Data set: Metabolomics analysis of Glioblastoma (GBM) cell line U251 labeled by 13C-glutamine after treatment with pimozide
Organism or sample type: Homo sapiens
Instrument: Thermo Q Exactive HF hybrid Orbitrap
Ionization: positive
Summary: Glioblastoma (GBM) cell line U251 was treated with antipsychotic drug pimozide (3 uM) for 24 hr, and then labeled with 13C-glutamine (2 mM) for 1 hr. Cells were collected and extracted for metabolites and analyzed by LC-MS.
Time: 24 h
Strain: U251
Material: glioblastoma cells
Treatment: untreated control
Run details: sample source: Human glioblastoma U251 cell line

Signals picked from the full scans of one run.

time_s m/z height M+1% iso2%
447 401.154 2.8e5 - -
449 133.080 2.2e5 - -
449 343.114 2.8e5 - -
449 359.146 1.4e5 - -
450 156.042 2.0e5 - -
450 277.102 1.5e5 - -
451 64.016 2.6e5 - -
451 225.131 1.5e5 - -
451 219.062 2.7e5 - -
451 231.988 2.1e5 - -
452 259.978 3.1e5 - -
452 194.032 2.2e5 - -
452 152.022 1.8e5 - -
452 359.991 1.6e5 - -
452 136.048 9.7e5 - -
452 423.078 5.2e5 11 -
452 445.060 4.2e5 12 -
452 256.006 3.8e5 - -
452 164.930 2.0e5 - -
452 338.009 1.4e5 - -
452 249.998 6.4e5 - -
452 277.988 3.0e5 - -
452 323.993 1.7e5 - -
452 114.066 5.2e5 - -
452 253.970 4.0e5 - -
452 345.975 1.6e5 - -
452 214.047 3.9e5 - -
453 369.248 4.6e5 - -
453 475.190 1.6e5 - -
453 179.128 2.7e5 - -
454 185.128 7.3e5 - -
454 357.249 1.6e5 - -
454 185.630 1.6e5 - -
455 243.157 3.6e5 - -
455 327.119 2.3e5 17 -
455 301.104 3.6e5 - -
456 176.037 2.0e5 - -
457 269.078 1.4e5 - -
458 345.130 6.4e5 - -
458 225.052 1.7e5 - -
